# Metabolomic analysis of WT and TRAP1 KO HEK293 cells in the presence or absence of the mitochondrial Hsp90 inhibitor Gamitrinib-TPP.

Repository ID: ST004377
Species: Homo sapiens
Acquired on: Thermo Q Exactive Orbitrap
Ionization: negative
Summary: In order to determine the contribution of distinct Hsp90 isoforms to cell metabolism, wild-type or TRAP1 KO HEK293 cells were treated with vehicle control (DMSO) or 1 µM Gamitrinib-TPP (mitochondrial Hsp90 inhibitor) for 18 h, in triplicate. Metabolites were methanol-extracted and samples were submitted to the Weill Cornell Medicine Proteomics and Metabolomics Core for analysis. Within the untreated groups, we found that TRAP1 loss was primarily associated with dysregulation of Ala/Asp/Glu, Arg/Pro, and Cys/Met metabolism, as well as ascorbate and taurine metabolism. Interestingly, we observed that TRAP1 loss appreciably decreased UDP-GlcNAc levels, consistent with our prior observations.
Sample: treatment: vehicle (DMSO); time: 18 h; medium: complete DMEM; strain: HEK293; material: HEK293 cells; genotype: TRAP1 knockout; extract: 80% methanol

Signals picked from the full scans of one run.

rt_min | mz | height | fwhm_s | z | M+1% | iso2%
18.17 | 236.911 | 3.1e4 | 78 | - | - | -
18.20 | 234.922 | 6.3e4 | 90 | - | - | -
18.22 | 254.929 | 2.8e4 | 23 | - | - | -
18.24 | 119.039 | 2.6e4 | 16 | - | - | -
18.28 | 313.891 | 4.4e4 | 83 | - | - | -
18.28 | 172.952 | 3.4e4 | 26 | - | - | -
18.31 | 176.951 | 2.8e4 | 90 | - | - | -
18.33 | 155.947 | 4.0e4 | 60 | - | - | -
18.35 | 434.928 | 2.6e4 | 90 | - | - | -
18.37 | 335.903 | 6.4e4 | 138 | - | - | -
18.37 | 430.874 | 5.0e4 | 121 | - | - | -
18.37 | 336.965 | 4.3e4 | 90 | - | - | -
18.37 | 234.983 | 2.7e4 | 85 | - | - | -
18.39 | 120.035 | 1.5e5 | 323 | - | - | -
18.39 | 110.940 | 5.3e4 | 71 | - | - | -
18.39 | 214.969 | 4.0e4 | 90 | - | - | -
18.39 | 293.891 | 2.9e4 | 92 | - | - | -
18.39 | 119.039 | 2.6e4 | 21 | - | - | -
18.42 | 494.867 | 3.0e4 | 82 | - | - | -
18.44 | 263.013 | 8.4e4 | 99 | - | - | -
18.44 | 186.518 | 5.3e4 | 71 | - | - | -
18.46 | 223.020 | 3.2e5 | 226 | - | - | -
18.48 | 141.023 | 3.9e4 | 11 | - | - | -
18.48 | 343.064 | 2.5e4 | 86 | - | - | -
18.50 | 488.906 | 6.4e4 | 92 | - | - | -
18.50 | 164.952 | 3.4e4 | 73 | - | - | -
18.53 | 474.843 | 6.8e4 | 74 | 1 | 31 | -
18.53 | 390.869 | 5.9e4 | 57 | - | - | -
18.53 | 337.899 | 5.3e4 | 145 | - | - | -
18.53 | 396.866 | 5.0e4 | 82 | - | - | -
18.53 | 466.870 | 3.3e4 | 56 | - | - | -
18.53 | 312.900 | 3.0e4 | 79 | - | - | -
18.55 | 330.902 | 2.9e5 | 82 | 1 | 16 | 11
18.55 | 310.902 | 2.6e5 | 89 | - | - | -
18.55 | 137.941 | 1.9e5 | 83 | - | - | -
18.55 | 269.942 | 1.4e5 | 85 | - | - | -
18.55 | 174.962 | 7.5e4 | 203 | - | - | -
18.55 | 254.921 | 7.2e4 | 85 | - | - | -
18.55 | 162.956 | 7.0e4 | 74 | - | - | -
18.55 | 408.880 | 6.2e4 | 54 | - | - | -
18.55 | 291.028 | 5.5e4 | 273 | - | - | -
18.55 | 347.919 | 4.2e4 | 75 | - | - | -
18.55 | 254.883 | 3.1e4 | 74 | - | - | -
18.55 | 156.944 | 2.8e4 | 87 | - | - | -
18.57 | 172.966 | 3.4e4 | 53 | - | - | -
18.57 | 412.863 | 3.1e4 | 132 | - | - | -
18.57 | 119.039 | 2.8e4 | 22 | - | - | -
18.61 | 557.177 | 3.4e4 | 17 | - | - | -
18.64 | 328.925 | 1.7e5 | 123 | - | - | -
18.64 | 330.922 | 2.9e4 | 61 | - | - | -
18.64 | 616.897 | 2.7e4 | 66 | - | - | -
18.64 | 129.970 | 2.5e4 | 74 | - | - | -
18.66 | 276.932 | 7.0e4 | 161 | - | - | -
18.66 | 135.032 | 4.1e4 | 66 | - | - | -
18.68 | 186.934 | 4.5e4 | 85 | - | - | -
18.70 | 198.955 | 3.6e4 | 186 | - | - | -
18.70 | 486.877 | 3.0e4 | 78 | - | - | -
18.70 | 136.943 | 2.9e4 | 54 | - | - | -
18.72 | 214.981 | 1.1e5 | 137 | - | - | -
18.72 | 411.090 | 2.6e4 | 82 | - | - | -
18.75 | 407.902 | 1.3e5 | 120 | - | - | -
18.75 | 222.028 | 6.7e4 | 129 | - | - | -
18.75 | 470.895 | 5.4e4 | 86 | - | - | -
18.75 | 469.030 | 3.1e4 | 74 | - | - | -
18.75 | 358.904 | 2.7e4 | 64 | - | - | -
18.77 | 534.888 | 4.4e4 | 65 | - | - | -
18.77 | 449.105 | 3.3e4 | 15 | - | - | -
18.77 | 329.925 | 2.9e4 | 125 | - | - | -
18.79 | 484.880 | 1.7e5 | 73 | 1 | 27 | -
18.79 | 184.938 | 9.8e4 | 83 | - | - | -
18.79 | 562.860 | 5.3e4 | 54 | - | - | -
18.79 | 141.013 | 4.1e4 | 40 | - | - | -
18.79 | 364.890 | 2.7e4 | 83 | - | - | -
18.81 | 345.016 | 4.6e4 | 98 | - | - | -
18.81 | 218.964 | 3.8e4 | 217 | - | - | -
18.81 | 352.858 | 2.5e4 | 21 | - | - | -
18.81 | 252.884 | 2.5e4 | 86 | - | - | -
18.84 | 292.959 | 9.2e4 | 92 | - | - | -
18.84 | 388.892 | 8.2e4 | 75 | 1 | 21 | -
18.84 | 512.877 | 3.2e4 | 90 | - | - | -
18.84 | 216.013 | 3.1e4 | 200 | - | - | -
18.84 | 576.871 | 2.6e4 | 12 | - | - | -
18.86 | 305.023 | 1.5e5 | 111 | - | - | -
18.86 | 299.002 | 8.3e4 | 140 | - | - | -
18.86 | 250.948 | 6.6e4 | 96 | - | - | -
18.86 | 311.902 | 6.5e4 | 91 | - | - | -
18.86 | 328.985 | 4.4e4 | 94 | - | - | -
18.86 | 452.939 | 3.2e4 | 78 | - | - | -
18.86 | 144.981 | 2.5e4 | 107 | - | - | -
18.88 | 387.027 | 6.3e4 | 95 | - | - | -
18.90 | 334.969 | 4.7e4 | 112 | - | - | -
18.90 | 313.931 | 2.4e4 | 17 | - | - | -
18.92 | 256.992 | 2.5e5 | 170 | - | - | -
18.92 | 263.036 | 1.2e5 | 107 | - | - | -
18.92 | 246.981 | 1.1e5 | 195 | - | - | -
18.92 | 408.902 | 7.5e4 | 83 | - | - | -
18.92 | 141.023 | 4.1e4 | 22 | - | - | -
18.95 | 116.973 | 1.2e5 | 253 | - | - | -
18.95 | 238.892 | 8.3e4 | 9 | - | - | -
18.95 | 234.976 | 7.8e4 | 207 | - | - | -
